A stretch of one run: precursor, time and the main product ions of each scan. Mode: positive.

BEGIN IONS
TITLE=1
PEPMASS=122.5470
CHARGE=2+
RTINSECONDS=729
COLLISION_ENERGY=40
56.965 764
58.505 87
67.510 366
70.013 65
76.515 379
79.018 777
79.520 31
85.521 48
88.023 999
88.525 40
90.526 56
97.029 85
99.531 80
END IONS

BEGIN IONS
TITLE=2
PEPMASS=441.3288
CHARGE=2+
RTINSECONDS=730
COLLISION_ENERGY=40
73.029 125
73.065 57
83.085 49
87.044 109
87.080 123
89.060 999
101.060 49
101.096 267
103.075 202
133.086 169
145.122 140
147.102 115
159.138 120
203.165 50
END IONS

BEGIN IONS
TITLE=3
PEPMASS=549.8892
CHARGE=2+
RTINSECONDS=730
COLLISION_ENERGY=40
83.086 47
87.044 195
87.080 41
89.060 999
101.060 59
101.096 144
103.075 136
133.086 218
145.122 101
147.101 53
159.138 110
177.113 55
203.164 40
326.270 34
END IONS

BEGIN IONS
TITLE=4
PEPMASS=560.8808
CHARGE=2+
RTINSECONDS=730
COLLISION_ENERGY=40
87.044 158
89.060 999
101.096 213
133.086 169
283.319 158
403.232 202
534.158 143
697.429 191
719.310 159
742.457 170
799.494 274
843.532 318
945.587 574
989.620 248
END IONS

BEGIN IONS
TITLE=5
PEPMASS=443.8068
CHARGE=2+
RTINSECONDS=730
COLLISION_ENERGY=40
64.124 207
85.831 221
89.060 999
101.096 328
137.675 204
159.137 232
360.573 232
459.425 240
609.378 510
610.385 265
653.405 338
667.429 265
711.446 430
755.479 514
END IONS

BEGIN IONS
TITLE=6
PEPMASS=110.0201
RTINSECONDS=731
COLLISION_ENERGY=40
72.937 49
74.998 25
77.999 25
84.003 30
87.004 999
88.004 222
96.009 250
97.009 221
END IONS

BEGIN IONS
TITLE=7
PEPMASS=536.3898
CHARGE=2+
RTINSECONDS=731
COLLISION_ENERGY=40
87.044 163
87.080 80
89.060 999
101.060 114
101.096 211
103.076 137
133.086 209
145.122 211
147.102 86
159.138 103
177.112 51
189.148 51
191.128 67
203.164 61
END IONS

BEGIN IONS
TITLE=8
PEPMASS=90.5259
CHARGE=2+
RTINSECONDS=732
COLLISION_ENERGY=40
51.097 768
54.018 779
54.175 776
56.164 853
60.325 826
87.073 806
93.924 884
115.211 999
124.430 970
END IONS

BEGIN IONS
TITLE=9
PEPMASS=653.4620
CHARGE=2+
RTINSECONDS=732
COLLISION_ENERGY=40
92.083 118
101.060 181
101.096 540
103.075 612
117.091 112
131.106 142
133.086 999
145.122 745
147.101 325
159.138 306
177.112 188
189.148 189
191.128 318
203.164 393
END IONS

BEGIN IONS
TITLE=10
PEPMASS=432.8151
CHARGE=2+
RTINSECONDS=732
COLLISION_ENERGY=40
72.219 89
73.029 116
73.980 90
87.044 117
89.060 999
92.076 328
101.060 109
101.096 177
103.076 332
133.087 287
150.321 84
159.137 152
162.871 78
458.349 104
END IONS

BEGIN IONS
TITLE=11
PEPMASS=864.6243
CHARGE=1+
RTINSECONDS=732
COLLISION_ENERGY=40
89.060 999
101.096 691
103.075 808
104.915 461
162.035 441
194.938 536
301.064 402
406.049 469
432.958 410
449.314 453
489.651 412
END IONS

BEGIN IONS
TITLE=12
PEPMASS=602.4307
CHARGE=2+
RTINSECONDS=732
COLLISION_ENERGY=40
87.044 260
89.060 999
103.075 295
115.112 73
133.085 320
140.082 63
147.101 74
159.138 100
203.341 65
236.674 65
283.442 72
381.498 63
492.029 72
1084.263 89
END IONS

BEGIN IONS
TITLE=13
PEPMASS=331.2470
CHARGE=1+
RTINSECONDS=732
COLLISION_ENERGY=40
60.003 346
84.959 430
92.076 999
127.075 371
134.097 737
238.160 448
END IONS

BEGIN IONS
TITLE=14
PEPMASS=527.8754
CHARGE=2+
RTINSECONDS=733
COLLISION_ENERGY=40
73.028 66
85.065 48
87.044 190
87.080 58
89.060 999
101.060 86
101.096 158
103.075 76
115.112 53
133.086 249
145.122 82
147.102 65
159.137 84
191.128 68
END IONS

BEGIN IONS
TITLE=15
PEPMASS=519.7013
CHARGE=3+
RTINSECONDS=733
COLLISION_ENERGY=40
125.000 151
133.086 874
145.122 90
147.101 292
177.111 171
184.073 999
191.127 99
195.350 65
385.268 72
549.329 76
1015.659 88
END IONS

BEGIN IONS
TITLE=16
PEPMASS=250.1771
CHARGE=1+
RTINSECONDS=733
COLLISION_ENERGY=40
64.140 151
71.050 182
81.460 146
93.786 165
95.926 189
111.191 180
152.664 153
250.178 999
END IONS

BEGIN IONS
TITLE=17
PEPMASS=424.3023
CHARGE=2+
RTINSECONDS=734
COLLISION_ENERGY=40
59.049 999
61.973 71
83.461 67
89.060 349
92.083 207
103.076 90
107.043 72
111.161 65
123.041 70
133.086 77
135.015 72
188.119 73
189.199 74
542.855 75
END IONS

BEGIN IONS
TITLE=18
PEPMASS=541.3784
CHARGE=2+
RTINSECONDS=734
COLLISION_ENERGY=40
87.044 163
89.059 999
98.413 123
101.060 139
133.086 270
160.697 109
173.520 122
195.314 108
224.806 133
264.489 125
326.984 121
363.950 128
424.400 132
715.536 135
END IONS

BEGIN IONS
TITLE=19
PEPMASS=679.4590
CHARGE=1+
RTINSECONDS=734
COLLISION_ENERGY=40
59.049 135
70.906 90
73.029 90
86.055 81
189.231 98
679.460 999
END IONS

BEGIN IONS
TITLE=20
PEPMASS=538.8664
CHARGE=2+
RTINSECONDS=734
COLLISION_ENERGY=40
87.080 142
89.060 999
101.096 165
103.076 260
534.396 140
697.428 156
755.491 163
799.502 412
800.510 155
843.524 593
844.528 158
901.571 249
945.586 565
946.593 506
END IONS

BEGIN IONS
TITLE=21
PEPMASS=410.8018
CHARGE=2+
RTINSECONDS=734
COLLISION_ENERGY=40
59.049 999
86.511 83
89.060 697
101.096 151
103.076 153
113.330 99
123.061 82
145.122 99
159.137 87
191.128 97
231.515 94
238.915 92
265.516 96
599.837 102
END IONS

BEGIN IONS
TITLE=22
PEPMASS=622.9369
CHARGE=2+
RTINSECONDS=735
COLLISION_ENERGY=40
87.044 275
89.060 999
101.059 57
101.096 114
103.075 184
133.086 310
145.123 76
147.102 60
177.112 55
191.127 87
203.164 68
432.391 54
636.523 54
963.501 52
END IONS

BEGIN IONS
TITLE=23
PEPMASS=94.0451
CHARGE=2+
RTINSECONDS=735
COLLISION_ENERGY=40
59.521 146
62.024 29
68.527 135
71.029 999
71.530 104
72.028 64
80.034 508
80.535 75
81.033 34
82.537 123
91.542 31
96.044 30
100.024 45
118.035 34
END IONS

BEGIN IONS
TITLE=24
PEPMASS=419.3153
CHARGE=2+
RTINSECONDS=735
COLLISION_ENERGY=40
59.049 999
87.044 59
87.081 68
89.060 553
92.077 73
101.060 56
101.096 228
103.076 166
131.107 45
133.086 57
145.122 67
147.102 61
159.138 150
203.163 51
END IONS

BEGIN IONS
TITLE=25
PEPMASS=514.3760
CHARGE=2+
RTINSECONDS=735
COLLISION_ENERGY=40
73.029 72
87.044 136
87.080 81
89.060 999
101.060 83
101.096 220
103.075 186
133.086 175
145.122 141
147.102 113
159.138 82
189.149 68
191.127 85
203.163 88
END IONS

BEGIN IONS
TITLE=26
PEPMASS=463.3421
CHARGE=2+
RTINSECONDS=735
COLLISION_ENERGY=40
67.206 79
87.044 189
89.060 999
101.060 96
101.096 86
103.075 179
115.112 141
126.750 90
133.085 168
136.286 88
147.101 103
199.620 91
376.291 84
502.936 103
END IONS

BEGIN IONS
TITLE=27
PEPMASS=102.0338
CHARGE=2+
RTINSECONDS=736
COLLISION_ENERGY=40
56.965 427
58.505 57
59.061 189
60.045 999
61.040 130
61.048 44
67.510 171
76.515 220
79.018 158
88.023 174
END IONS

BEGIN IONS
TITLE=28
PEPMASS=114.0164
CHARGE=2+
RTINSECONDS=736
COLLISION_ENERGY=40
59.521 95
68.526 50
71.029 999
71.529 76
74.060 48
80.034 453
80.535 29
82.537 177
90.001 46
91.001 59
91.542 27
99.006 84
100.006 57
121.966 35
END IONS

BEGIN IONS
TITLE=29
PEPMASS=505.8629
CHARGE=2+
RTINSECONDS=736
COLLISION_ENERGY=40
73.029 104
87.044 139
87.081 79
89.060 999
101.060 49
101.096 169
103.076 148
131.106 51
133.085 178
145.122 107
147.102 101
159.138 93
177.113 39
203.165 42
END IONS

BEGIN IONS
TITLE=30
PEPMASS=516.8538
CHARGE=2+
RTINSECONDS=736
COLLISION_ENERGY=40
88.391 113
89.060 999
101.096 356
103.076 161
184.073 131
667.416 168
711.445 337
711.561 136
755.476 440
799.502 148
813.516 208
857.544 185
858.545 125
901.567 406
END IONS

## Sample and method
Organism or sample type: Canis lupus familiaris
MS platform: Thermo Q Exactive Orbitrap
Material: serum
Sample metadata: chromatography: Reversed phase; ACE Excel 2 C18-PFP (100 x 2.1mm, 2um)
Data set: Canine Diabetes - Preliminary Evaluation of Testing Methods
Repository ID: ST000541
